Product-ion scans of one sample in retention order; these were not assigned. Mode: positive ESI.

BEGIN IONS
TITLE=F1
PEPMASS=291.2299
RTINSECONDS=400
105.0658 29
109.0672 27
122.0978 21
161.0963 27
164.0007 21
179.1065 100
187.0890 24
236.1770 41
267.0618 24
276.1674 26
END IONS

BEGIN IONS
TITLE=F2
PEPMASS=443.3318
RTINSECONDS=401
56.0242 24
155.8215 19
185.1016 22
202.9598 18
235.9630 19
253.0023 22
281.0578 22
389.1902 18
393.1029 26
443.3310 100
END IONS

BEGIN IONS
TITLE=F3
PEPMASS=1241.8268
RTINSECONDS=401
537.3937 13
538.3890 5
539.3746 5
713.4417 4
727.4195 100
727.5046 8
728.4244 50
729.4286 11
745.4265 10
746.4412 4
END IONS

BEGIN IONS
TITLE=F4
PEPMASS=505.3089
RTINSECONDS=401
121.0861 36
147.0779 36
178.0616 33
220.0371 27
232.1204 26
235.0498 27
236.0703 100
241.9781 32
357.2860 29
496.3018 34
END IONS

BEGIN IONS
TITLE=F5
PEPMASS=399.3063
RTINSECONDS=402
128.1690 23
130.9943 17
178.9498 23
191.0162 20
198.1652 19
202.1638 17
213.1478 20
216.1104 21
334.9422 17
399.3061 100
END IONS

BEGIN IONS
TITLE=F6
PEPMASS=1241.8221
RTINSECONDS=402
537.3931 11
539.4030 8
725.3999 9
726.7246 7
727.4163 100
728.4252 40
729.4089 10
729.4329 11
730.4243 10
745.4431 10
END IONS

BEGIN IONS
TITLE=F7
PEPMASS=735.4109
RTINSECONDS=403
219.1847 32
221.1605 32
302.9574 35
416.1306 36
538.3932 45
660.3446 100
661.3584 33
662.3579 41
674.3560 94
704.3588 44
END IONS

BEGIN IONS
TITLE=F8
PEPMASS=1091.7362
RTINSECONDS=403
240.9618 18
242.9544 31
409.1440 33
411.1410 20
537.3942 20
538.3886 20
577.3314 100
578.3226 51
579.3279 65
580.3377 37
END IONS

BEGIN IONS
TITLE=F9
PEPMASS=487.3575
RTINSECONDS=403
133.0801 13
173.0694 16
187.1463 16
207.0577 13
232.0992 18
307.0102 15
410.8960 15
417.2953 18
485.1163 13
487.3601 100
END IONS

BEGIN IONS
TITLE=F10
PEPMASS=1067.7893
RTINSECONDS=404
123.0189 7
313.1799 57
314.1852 8
320.9151 7
537.3901 30
538.3926 16
553.3859 100
554.3919 39
555.3846 22
847.1656 10
END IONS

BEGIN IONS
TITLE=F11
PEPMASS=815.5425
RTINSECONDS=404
125.1295 12
133.9863 13
178.1758 13
305.1368 12
305.1612 12
505.0708 12
536.2635 14
537.3927 100
538.3964 22
541.4130 14
END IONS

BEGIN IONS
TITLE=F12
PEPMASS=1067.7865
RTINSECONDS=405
313.1784 52
398.1145 13
405.2018 100
406.2102 34
537.3944 40
552.4271 23
553.3841 95
554.3920 20
555.3782 14
685.4494 15
END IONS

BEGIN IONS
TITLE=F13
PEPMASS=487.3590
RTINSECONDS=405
93.0277 34
173.1348 32
193.1622 36
223.0231 38
235.1748 36
236.9239 35
237.1721 32
299.1550 32
337.1713 32
487.3605 100
END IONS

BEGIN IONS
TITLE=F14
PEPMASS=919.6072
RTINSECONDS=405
405.2025 100
406.2053 28
407.2074 6
431.9465 2
453.9566 2
537.3909 4
539.1064 2
565.9560 2
677.9750 4
789.9943 4
END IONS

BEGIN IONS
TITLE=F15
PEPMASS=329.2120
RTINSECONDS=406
107.0481 100
117.9678 35
128.0586 36
134.9464 45
136.9584 32
163.0386 42
177.0854 58
220.9739 34
253.1256 33
286.0716 34
END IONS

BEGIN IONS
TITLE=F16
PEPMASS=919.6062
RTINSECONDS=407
321.9240 2
405.2016 100
406.2033 28
407.2069 4
451.9547 1
537.3878 5
538.3967 2
565.9720 1
677.9699 3
789.9879 3
END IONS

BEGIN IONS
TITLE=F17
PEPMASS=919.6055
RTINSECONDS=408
405.2017 100
406.2032 31
407.2090 7
453.9441 2
537.3948 4
538.3943 3
539.4081 2
565.9534 3
677.9693 4
789.9892 9
END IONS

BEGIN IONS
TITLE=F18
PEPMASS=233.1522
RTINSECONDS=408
95.0854 38
105.9346 54
112.9931 100
132.9951 40
141.0886 49
149.0128 41
176.1517 39
193.0570 47
201.1264 55
205.0206 43
END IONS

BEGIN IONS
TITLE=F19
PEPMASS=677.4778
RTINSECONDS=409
66.0291 4
164.1026 4
267.0064 4
413.2552 4
457.4142 4
537.3868 5
554.1080 4
558.0365 4
674.4194 4
677.4772 100
END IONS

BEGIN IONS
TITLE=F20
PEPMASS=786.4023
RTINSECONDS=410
204.9778 19
275.1660 23
281.1097 30
295.1337 27
296.1407 61
328.1099 100
442.7958 19
534.3962 19
543.3614 24
786.4040 87
END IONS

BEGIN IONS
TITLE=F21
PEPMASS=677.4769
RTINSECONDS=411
196.1726 10
243.0257 13
261.0335 13
307.1079 9
321.0721 10
432.1931 9
537.3865 18
538.3814 12
567.3375 10
677.4786 100
END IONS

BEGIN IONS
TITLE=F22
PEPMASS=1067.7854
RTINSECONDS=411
313.1824 39
314.1904 22
392.9846 15
537.3949 41
538.3915 22
551.3998 19
553.3855 100
554.3873 56
555.3607 28
809.0454 15
END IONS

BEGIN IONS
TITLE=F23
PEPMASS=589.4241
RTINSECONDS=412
137.1355 6
178.0483 5
301.1309 5
377.1865 5
393.2190 6
405.2229 5
451.4363 5
474.3053 5
586.9414 5
589.4294 100
END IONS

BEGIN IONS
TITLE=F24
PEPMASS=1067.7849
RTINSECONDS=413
144.0283 17
313.1776 63
405.1946 16
537.3873 36
538.3910 31
551.3752 22
553.3822 100
554.3986 55
555.2667 23
555.3891 28
END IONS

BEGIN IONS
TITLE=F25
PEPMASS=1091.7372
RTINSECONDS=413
240.9581 19
242.9535 10
409.1432 29
410.1498 9
411.1426 27
577.3304 100
578.3333 43
579.3279 42
580.3309 11
581.3439 15
END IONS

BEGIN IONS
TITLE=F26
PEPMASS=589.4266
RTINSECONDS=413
139.0722 4
219.1817 4
267.1530 5
293.1747 4
385.1661 4
393.1999 10
559.6508 4
585.0334 4
586.6859 4
589.4263 100
END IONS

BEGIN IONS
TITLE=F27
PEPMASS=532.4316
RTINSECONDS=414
80.0892 39
104.9996 92
115.0212 48
117.0186 31
143.0160 100
161.0227 41
162.9726 54
171.0825 33
184.8877 34
385.1723 39
END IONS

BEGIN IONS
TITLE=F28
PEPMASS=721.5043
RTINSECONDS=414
209.1911 9
211.1735 11
213.8894 10
243.9636 11
311.1181 11
342.2375 11
537.3745 10
554.3802 11
719.1039 9
721.5062 100
END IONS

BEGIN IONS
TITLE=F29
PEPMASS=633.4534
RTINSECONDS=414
166.9194 29
195.0229 27
226.9489 29
310.1324 26
374.1736 24
453.3329 26
537.3656 28
538.4017 26
549.6292 28
633.4445 100
END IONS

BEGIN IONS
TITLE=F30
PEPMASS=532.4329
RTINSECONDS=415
104.9991 38
115.0231 55
139.1474 25
143.0148 67
216.9812 42
234.9948 38
269.1348 24
385.1708 100
403.1785 31
442.8509 26
END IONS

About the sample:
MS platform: maXis
This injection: dose: 10 µM; run type: standard; extract: methanol
Study: NIH Pharmacologically Active Library
